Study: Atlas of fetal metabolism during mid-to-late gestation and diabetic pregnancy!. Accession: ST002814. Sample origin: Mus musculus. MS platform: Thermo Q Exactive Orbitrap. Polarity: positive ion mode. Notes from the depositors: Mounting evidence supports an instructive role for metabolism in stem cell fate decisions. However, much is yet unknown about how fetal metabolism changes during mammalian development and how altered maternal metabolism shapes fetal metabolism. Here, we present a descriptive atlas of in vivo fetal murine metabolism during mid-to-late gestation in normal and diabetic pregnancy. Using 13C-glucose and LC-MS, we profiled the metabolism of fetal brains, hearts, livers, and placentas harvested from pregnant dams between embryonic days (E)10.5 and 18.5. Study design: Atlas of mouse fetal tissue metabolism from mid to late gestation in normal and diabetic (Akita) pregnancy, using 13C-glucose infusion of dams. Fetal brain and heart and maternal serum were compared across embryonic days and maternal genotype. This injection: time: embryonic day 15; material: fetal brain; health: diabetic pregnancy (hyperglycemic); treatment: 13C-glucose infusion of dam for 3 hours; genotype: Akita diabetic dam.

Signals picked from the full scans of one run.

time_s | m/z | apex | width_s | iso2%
1131 | 178.898 | 1.3e4 | 21 | -
1131 | 700.666 | 1.3e4 | 42 | -
1131 | 922.593 | 1.3e4 | 24 | -
1131 | 944.574 | 1.2e4 | 45 | -
1131 | 482.751 | 1.1e4 | 38 | -
1131 | 598.679 | 1.1e4 | 35 | -
1131 | 898.547 | 1.1e4 | 28 | -
1131 | 610.702 | 1.1e4 | 45 | -
1131 | 591.724 | 1.1e4 | 28 | -
1131 | 236.837 | 1.0e4 | 14 | -
1131 | 611.702 | 1.0e4 | 52 | -
1131 | 94.917 | 1.0e4 | 24 | -
1131 | 782.616 | 1.0e4 | 62 | -
1131 | 81.017 | 9.7e3 | 504 | -
1131 | 180.985 | 9.4e3 | 31 | -
1131 | 693.678 | 9.3e3 | 28 | -
1131 | 634.714 | 8.8e3 | 38 | -
1131 | 514.698 | 8.7e3 | 42 | -
1131 | 664.678 | 8.7e3 | 42 | -
1131 | 652.692 | 8.6e3 | 38 | -
1131 | 753.647 | 8.2e3 | 35 | -
1131 | 94.925 | 8.2e3 | 24 | -
1131 | 834.625 | 7.2e3 | 24 | -
1131 | 653.691 | 6.9e3 | 32 | -
1131 | 826.636 | 6.1e3 | 28 | -
1135 | 238.875 | 2.4e5 | 28 | -
1135 | 360.813 | 1.9e5 | 28 | -
1135 | 438.787 | 1.7e5 | 24 | -
1135 | 476.743 | 1.2e5 | 24 | -
1135 | 180.871 | 1.1e5 | 28 | -
1135 | 234.839 | 1.1e5 | 21 | -
1135 | 243.980 | 9.6e4 | 42 | -
1135 | 638.699 | 9.3e4 | 35 | -
1135 | 79.990 | 9.3e4 | 28 | -
1135 | 538.743 | 8.8e4 | 24 | -
1135 | 316.784 | 8.3e4 | 24 | -
1135 | 277.094 | 7.0e4 | 79 | 12
1135 | 440.785 | 5.7e4 | 24 | -
1135 | 660.681 | 5.4e4 | 49 | 55
1135 | 232.040 | 5.4e4 | 66 | -
1135 | 362.810 | 5.3e4 | 24 | -
1135 | 640.697 | 5.2e4 | 32 | 41
1135 | 240.873 | 5.1e4 | 28 | -
1135 | 478.740 | 4.6e4 | 28 | -
1135 | 137.980 | 3.7e4 | 90 | -
1135 | 540.741 | 3.5e4 | 28 | -
1135 | 576.698 | 3.4e4 | 35 | -
1135 | 370.753 | 3.3e4 | 24 | -
1135 | 462.767 | 3.2e4 | 28 | -
1135 | 254.864 | 2.9e4 | 69 | -
1135 | 152.920 | 2.7e4 | 86 | -
1135 | 160.878 | 2.5e4 | 31 | -
1135 | 524.767 | 2.5e4 | 28 | -
1135 | 416.741 | 2.4e4 | 24 | -
1135 | 744.662 | 2.3e4 | 45 | -
1135 | 776.610 | 2.3e4 | 35 | -
1135 | 421.172 | 2.2e4 | 69 | -
1135 | 860.592 | 2.1e4 | 39 | 83
1135 | 280.827 | 2.0e4 | 24 | -
1135 | 157.979 | 1.8e4 | 83 | -
1135 | 273.073 | 1.7e4 | 52 | -
1135 | 380.782 | 1.7e4 | 21 | -
1135 | 372.751 | 1.7e4 | 17 | -
1135 | 198.898 | 1.6e4 | 31 | -
1135 | 245.978 | 1.6e4 | 35 | -
1135 | 878.564 | 1.5e4 | 31 | -
1135 | 260.898 | 1.5e4 | 35 | -
1135 | 178.936 | 1.5e4 | 21 | -
1135 | 960.548 | 1.4e4 | 31 | -
1135 | 692.680 | 1.3e4 | 39 | -
1135 | 178.847 | 1.3e4 | 21 | -
1135 | 318.782 | 1.3e4 | 17 | -
1135 | 750.644 | 1.2e4 | 31 | -
1135 | 174.896 | 1.2e4 | 80 | -
1135 | 498.725 | 1.2e4 | 49 | -
1135 | 842.612 | 1.2e4 | 28 | -
1135 | 619.688 | 1.1e4 | 28 | -
1135 | 791.635 | 1.1e4 | 32 | -
1135 | 962.547 | 1.1e4 | 35 | -
1135 | 843.612 | 1.1e4 | 24 | -
1135 | 236.863 | 1.0e4 | 66 | -
1135 | 864.590 | 9.4e3 | 39 | -
1135 | 626.723 | 9.4e3 | 59 | -
1135 | 882.571 | 9.3e3 | 42 | -
1135 | 810.612 | 9.3e3 | 32 | -
1135 | 780.609 | 9.3e3 | 28 | -
1135 | 159.958 | 9.1e3 | 31 | -
1135 | 698.635 | 9.1e3 | 52 | -
1135 | 228.885 | 9.0e3 | 59 | -
1135 | 351.098 | 8.7e3 | 28 | -
1135 | 220.863 | 8.6e3 | 17 | -
1135 | 811.612 | 8.5e3 | 32 | -
1135 | 302.809 | 8.4e3 | 17 | -
1135 | 480.739 | 8.3e3 | 17 | -
1135 | 387.962 | 8.3e3 | 69 | -
1135 | 924.589 | 8.1e3 | 21 | -
1135 | 256.862 | 7.2e3 | 52 | -
1135 | 799.622 | 6.4e3 | 21 | -
1138 | 288.006 | 1.3e5 | 42 | 14
1138 | 198.922 | 6.3e4 | 59 | -
1138 | 414.743 | 4.7e4 | 28 | -
1138 | 176.902 | 4.5e4 | 21 | -
1138 | 94.905 | 4.4e4 | 28 | -
1138 | 172.919 | 4.3e4 | 76 | -
1138 | 94.920 | 4.0e4 | 24 | -
1138 | 676.654 | 3.9e4 | 49 | -
1138 | 760.636 | 3.7e4 | 52 | 57
1138 | 738.654 | 3.7e4 | 32 | -
1138 | 94.941 | 3.2e4 | 21 | -
1138 | 722.680 | 2.9e4 | 45 | -
1138 | 678.653 | 2.2e4 | 39 | -
1138 | 740.653 | 2.1e4 | 42 | 86
1138 | 160.924 | 2.1e4 | 24 | -
1138 | 822.637 | 2.0e4 | 52 | -
1138 | 216.909 | 2.0e4 | 69 | -
1138 | 876.566 | 1.9e4 | 31 | -
1138 | 160.908 | 1.9e4 | 35 | -
1138 | 578.696 | 1.9e4 | 31 | -
1138 | 724.679 | 1.6e4 | 42 | -
1138 | 778.608 | 1.6e4 | 28 | -
1138 | 824.635 | 1.5e4 | 32 | -
1138 | 342.827 | 1.4e4 | 32 | -
1138 | 81.988 | 1.3e4 | 21 | -
1138 | 250.007 | 1.3e4 | 31 | -
1138 | 178.809 | 1.3e4 | 21 | -
1138 | 176.859 | 1.2e4 | 17 | -
1138 | 710.657 | 1.2e4 | 39 | -
1138 | 249.944 | 1.2e4 | 62 | -
1138 | 711.657 | 1.1e4 | 45 | -
1138 | 691.680 | 1.1e4 | 39 | -
1138 | 699.667 | 1.1e4 | 38 | -
1138 | 719.644 | 1.0e4 | 31 | -
1138 | 250.037 | 1.0e4 | 62 | -
1138 | 138.875 | 1.0e4 | 21 | -
1138 | 669.667 | 9.9e3 | 35 | -
1138 | 946.573 | 9.9e3 | 38 | -
1138 | 176.862 | 9.8e3 | 14 | -
1138 | 800.622 | 9.6e3 | 25 | -
1138 | 350.006 | 9.1e3 | 56 | -
1138 | 769.621 | 8.8e3 | 42 | -
1138 | 938.566 | 8.8e3 | 21 | -
1138 | 800.588 | 8.6e3 | 52 | -
1138 | 568.711 | 8.5e3 | 49 | -
1138 | 802.624 | 8.3e3 | 21 | -
1138 | 133.979 | 8.0e3 | 69 | -
1138 | 700.633 | 8.0e3 | 28 | -
1138 | 178.865 | 7.8e3 | 21 | -
1138 | 733.669 | 7.8e3 | 38 | -
1138 | 139.978 | 7.6e3 | 87 | -
1141 | 94.940 | 3.3e4 | 31 | -
1141 | 212.129 | 3.1e4 | 21 | -
1141 | 838.610 | 2.2e4 | 35 | -
1141 | 798.591 | 1.2e4 | 56 | -
1141 | 250.093 | 1.2e4 | 49 | -
1141 | 112.931 | 1.1e4 | 86 | -
1141 | 618.689 | 9.4e3 | 38 | -
1141 | 154.918 | 9.2e3 | 73 | -
1141 | 850.600 | 8.6e3 | 14 | -
1141 | 89.071 | 8.4e3 | 154 | -
1145 | 649.688 | 1.2e4 | 31 | -
1145 | 650.689 | 1.2e4 | 38 | -
1145 | 703.671 | 8.6e3 | 21 | -
1145 | 592.723 | 7.9e3 | 69 | -
1145 | 252.055 | 6.4e3 | 52 | -
1148 | 118.073 | 5.6e3 | 164 | -
1163 | 212.011 | 4.4e4 | 86 | -
1163 | 212.064 | 2.2e4 | 17 | -
1163 | 212.054 | 9.5e3 | 24 | -
1163 | 156.980 | 4.6e3 | 17 | -
1166 | 536.667 | 6.8e3 | 31 | -
1166 | 118.100 | 6.1e3 | 153 | -
1169 | 336.809 | 2.1e4 | 66 | -
1169 | 418.755 | 9.4e3 | 59 | -
1169 | 250.157 | 7.7e3 | 48 | -
1169 | 198.006 | 5.8e3 | 34 | -
1169 | 456.721 | 5.5e3 | 24 | -
1169 | 298.854 | 5.3e3 | 17 | -
1169 | 88.058 | 4.6e3 | 219 | -
1169 | 421.320 | 4.3e3 | 41 | -
1173 | 212.014 | 6.1e4 | 55 | -
1173 | 372.777 | 1.0e4 | 41 | -
1173 | 249.948 | 7.1e3 | 24 | -
1173 | 500.700 | 4.9e3 | 17 | -
1176 | 332.788 | 1.2e4 | 41 | -
1176 | 454.723 | 9.9e3 | 34 | -
1176 | 252.841 | 4.7e3 | 24 | -
1176 | 239.148 | 4.3e3 | 63 | -
1180 | 520.693 | 7.7e3 | 31 | -
1180 | 402.781 | 6.1e3 | 31 | -
1183 | 234.865 | 2.3e4 | 38 | -
1183 | 250.843 | 2.2e4 | 45 | -
1183 | 290.831 | 1.6e4 | 34 | -
1183 | 320.836 | 1.2e4 | 48 | -
1183 | 332.841 | 1.1e4 | 38 | -
1183 | 438.749 | 9.2e3 | 38 | -
1183 | 212.851 | 9.0e3 | 45 | -
1183 | 374.774 | 6.5e3 | 27 | -
1183 | 292.829 | 5.8e3 | 24 | -
1183 | 414.787 | 4.7e3 | 27 | -
1186 | 238.891 | 1.8e4 | 48 | -
1186 | 274.858 | 1.6e4 | 31 | -
1186 | 356.803 | 1.4e4 | 41 | -
1186 | 250.896 | 1.1e4 | 34 | -
1186 | 117.066 | 6.8e3 | 219 | -
1186 | 235.902 | 5.9e3 | 69 | -
1186 | 346.837 | 5.3e3 | 24 | -
1186 | 358.801 | 4.7e3 | 27 | -
1190 | 316.814 | 1.4e4 | 27 | -
1190 | 410.818 | 1.2e4 | 34 | -
1190 | 316.867 | 7.6e3 | 17 | -
1190 | 294.885 | 6.4e3 | 27 | -
1190 | 212.911 | 6.2e3 | 27 | -
1190 | 276.855 | 5.7e3 | 17 | -
1190 | 354.823 | 5.3e3 | 14 | -
1190 | 398.814 | 4.8e3 | 17 | -
1190 | 371.988 | 4.8e3 | 13 | -
1190 | 342.826 | 4.5e3 | 14 | -
1193 | 218.891 | 2.9e4 | 24 | -
1193 | 266.865 | 2.4e4 | 24 | -
1193 | 196.878 | 9.6e3 | 28 | -
1193 | 244.883 | 9.1e3 | 21 | -
1193 | 220.889 | 9.1e3 | 24 | -
1193 | 372.862 | 8.6e3 | 24 | -
1193 | 366.821 | 8.1e3 | 21 | -
1193 | 428.821 | 8.0e3 | 28 | -
1193 | 422.775 | 7.4e3 | 21 | -
1193 | 328.873 | 7.2e3 | 24 | -
1193 | 200.934 | 6.8e3 | 60 | -
1193 | 282.880 | 5.1e3 | 17 | -
1197 | 142.026 | 3.2e4 | 52 | -
1197 | 234.869 | 2.2e4 | 21 | -
1197 | 289.933 | 2.1e4 | 35 | -
1197 | 272.032 | 1.6e4 | 35 | -
1197 | 258.884 | 1.5e4 | 24 | -
1197 | 394.845 | 1.4e4 | 28 | -
1197 | 211.957 | 1.4e4 | 38 | -
1197 | 300.840 | 1.3e4 | 21 | -
1197 | 328.865 | 1.2e4 | 24 | -
1197 | 235.956 | 1.0e4 | 38 | -
1197 | 234.922 | 1.0e4 | 31 | -
1197 | 222.917 | 9.1e3 | 31 | -
1197 | 212.940 | 8.2e3 | 41 | -
1197 | 454.812 | 7.9e3 | 21 | -
1197 | 228.006 | 7.7e3 | 32 | -
1197 | 406.850 | 7.3e3 | 14 | -
1197 | 278.911 | 5.9e3 | 32 | -
1197 | 350.847 | 5.7e3 | 14 | -
1197 | 244.925 | 5.6e3 | 35 | -
1197 | 218.042 | 5.3e3 | 28 | -
1197 | 313.933 | 5.3e3 | 28 | -
1197 | 450.840 | 5.1e3 | 14 | -
1197 | 288.195 | 3.9e3 | 45 | -
1200 | 144.927 | 2.3e5 | 38 | -
1200 | 209.068 | 6.8e4 | 91 | -
1200 | 184.920 | 5.0e4 | 39 | -
1200 | 202.918 | 3.0e4 | 32 | -
1200 | 178.903 | 2.3e4 | 39 | -
1200 | 136.946 | 2.2e4 | 35 | -
1200 | 146.925 | 1.6e4 | 38 | -
1200 | 356.889 | 1.4e4 | 32 | -
1200 | 219.929 | 1.2e4 | 38 | -
1200 | 312.899 | 1.2e4 | 39 | -
1200 | 158.922 | 1.0e4 | 39 | -
1200 | 266.906 | 5.1e3 | 21 | -
1200 | 228.910 | 5.1e3 | 21 | -
1200 | 356.014 | 4.6e3 | 18 | -
1200 | 322.901 | 4.4e3 | 21 | -
1204 | 438.838 | 1.1e4 | 84 | -
1204 | 290.917 | 1.0e4 | 32 | -
1204 | 367.910 | 1.0e4 | 49 | -
1204 | 180.904 | 9.6e3 | 35 | -
1204 | 204.915 | 7.0e3 | 32 | -
1204 | 138.944 | 4.3e3 | 14 | -
1207 | 218.895 | 2.7e4 | 45 | -
1207 | 250.891 | 1.2e4 | 35 | -
1207 | 242.910 | 1.2e4 | 39 | -
1207 | 434.866 | 1.1e4 | 49 | -
1207 | 390.876 | 1.1e4 | 46 | -
1207 | 284.866 | 9.7e3 | 39 | -
1207 | 308.881 | 7.1e3 | 28 | -
1207 | 312.891 | 6.9e3 | 35 | -
1207 | 394.873 | 4.6e3 | 18 | -
1211 | 212.177 | 6.6e4 | 52 | -
1211 | 211.067 | 4.6e3 | 28 | -
1215 | 212.060 | 5.3e4 | 28 | -
1215 | 296.917 | 4.5e3 | 31 | -
1218 | 212.136 | 1.3e4 | 98 | -
1218 | 212.074 | 1.1e4 | 39 | -
1218 | 212.117 | 8.8e3 | 70 | -
1218 | 184.961 | 7.0e3 | 156 | -
1218 | 171.088 | 4.8e3 | 28 | -
1225 | 278.927 | 5.0e3 | 132 | -
1225 | 100.040 | 3.9e3 | 24 | -
1225 | 271.226 | 3.9e3 | 59 | -
1232 | 174.149 | 4.2e3 | 42 | -
1235 | 220.925 | 4.9e3 | 149 | -
1239 | 184.133 | 3.9e3 | 153 | -
1243 | 119.040 | 1.3e5 | 101 | -
1243 | 321.912 | 5.9e3 | 170 | -
1246 | 212.138 | 1.7e4 | 28 | -
1246 | 382.199 | 4.8e3 | 142 | -
1250 | 143.039 | 2.4e5 | 202 | -
1250 | 164.066 | 2.3e5 | 170 | 15
1250 | 139.018 | 2.1e5 | 173 | -
1250 | 128.953 | 1.4e5 | 173 | -
1250 | 123.040 | 1.3e5 | 180 | 11
1250 | 197.016 | 1.3e5 | 160 | -
1250 | 273.959 | 1.1e5 | 149 | -
1250 | 166.046 | 1.1e5 | 218 | 19
1250 | 182.023 | 8.3e4 | 215 | -
1250 | 212.105 | 7.9e4 | 159 | -
1250 | 351.936 | 6.8e4 | 162 | -
1250 | 186.944 | 6.3e4 | 159 | 14
1250 | 137.984 | 6.3e4 | 162 | -
1250 | 122.006 | 6.3e4 | 159 | 20
1250 | 212.063 | 6.2e4 | 46 | -
1250 | 297.959 | 5.8e4 | 139 | -
1250 | 120.972 | 5.8e4 | 159 | -
1250 | 250.993 | 5.8e4 | 156 | -
1250 | 168.946 | 5.7e4 | 166 | -
1250 | 141.051 | 5.7e4 | 187 | -
1250 | 97.992 | 5.6e4 | 173 | -
1250 | 257.152 | 5.3e4 | 126 | -
1250 | 274.993 | 5.2e4 | 149 | -
1250 | 346.981 | 5.0e4 | 172 | -
1250 | 180.044 | 4.9e4 | 180 | -
1250 | 374.902 | 4.8e4 | 166 | -
1250 | 219.982 | 4.8e4 | 160 | -
1250 | 198.001 | 4.7e4 | 167 | -
1250 | 195.982 | 4.5e4 | 160 | -
1250 | 296.925 | 4.1e4 | 146 | -
1250 | 121.019 | 4.1e4 | 194 | -
1250 | 162.929 | 4.0e4 | 166 | -
1250 | 173.017 | 4.0e4 | 163 | -
1250 | 145.019 | 3.8e4 | 212 | -
1250 | 142.005 | 3.8e4 | 149 | -
1250 | 251.977 | 3.8e4 | 149 | -
1250 | 163.029 | 3.7e4 | 212 | -
1250 | 203.955 | 3.6e4 | 163 | -
1250 | 418.892 | 3.6e4 | 169 | -
1250 | 174.001 | 3.4e4 | 163 | -
1250 | 378.899 | 3.4e4 | 169 | -
1250 | 340.915 | 3.3e4 | 149 | -
1250 | 124.097 | 3.1e4 | 553 | -
1250 | 375.936 | 3.0e4 | 142 | -
1250 | 140.971 | 3.0e4 | 156 | -
1250 | 275.090 | 2.9e4 | 134 | -
1250 | 162.045 | 2.9e4 | 128 | -
1250 | 102.055 | 2.8e4 | 644 | -
1250 | 212.108 | 2.8e4 | 204 | -
1250 | 233.967 | 2.8e4 | 152 | -
1250 | 274.943 | 2.7e4 | 149 | -
1250 | 226.936 | 2.5e4 | 159 | -
1250 | 269.004 | 2.5e4 | 162 | -
1250 | 140.997 | 2.5e4 | 197 | -
1250 | 218.948 | 2.5e4 | 156 | -
1250 | 300.922 | 2.3e4 | 146 | -
1250 | 120.024 | 2.3e4 | 205 | -
1250 | 163.032 | 2.2e4 | 159 | -
1250 | 199.996 | 2.2e4 | 160 | -
1250 | 136.950 | 2.2e4 | 162 | -
1250 | 96.958 | 2.2e4 | 152 | -
1250 | 216.047 | 2.1e4 | 156 | -
1250 | 157.028 | 2.1e4 | 163 | -
1250 | 212.055 | 1.8e4 | 39 | -
1250 | 221.017 | 1.8e4 | 14 | -
1250 | 178.968 | 1.8e4 | 153 | -
1250 | 268.893 | 1.8e4 | 101 | -
1250 | 373.944 | 1.8e4 | 172 | -
1250 | 277.957 | 1.8e4 | 169 | -
1250 | 362.897 | 1.7e4 | 63 | -
1250 | 95.040 | 1.7e4 | 174 | -
1250 | 164.930 | 1.7e4 | 163 | -
1250 | 199.980 | 1.7e4 | 153 | -
1250 | 422.863 | 1.7e4 | 112 | -
1250 | 162.070 | 1.7e4 | 212 | -
1250 | 107.070 | 1.6e4 | 394 | -
1250 | 247.982 | 1.6e4 | 160 | -
1250 | 337.939 | 1.6e4 | 111 | -
1250 | 198.097 | 1.6e4 | 214 | -
1250 | 228.950 | 1.5e4 | 153 | -
1250 | 282.972 | 1.5e4 | 145 | -
1250 | 102.013 | 1.5e4 | 167 | -
1250 | 156.002 | 1.4e4 | 153 | -
1250 | 384.904 | 1.3e4 | 46 | -
1250 | 155.990 | 1.3e4 | 60 | -
1250 | 260.997 | 1.2e4 | 121 | -
1250 | 378.872 | 1.2e4 | 88 | -
1250 | 138.070 | 1.2e4 | 153 | -
1250 | 240.047 | 1.2e4 | 132 | -
1250 | 406.886 | 1.2e4 | 149 | -
1250 | 403.936 | 1.2e4 | 135 | -
1250 | 212.121 | 1.1e4 | 46 | -
1250 | 280.983 | 1.1e4 | 14 | -
1250 | 299.955 | 1.1e4 | 28 | -
1250 | 106.972 | 1.1e4 | 152 | -
1250 | 325.960 | 1.1e4 | 149 | -
1250 | 275.977 | 1.1e4 | 87 | -
1250 | 256.983 | 1.1e4 | 153 | -
1250 | 234.917 | 1.0e4 | 132 | -
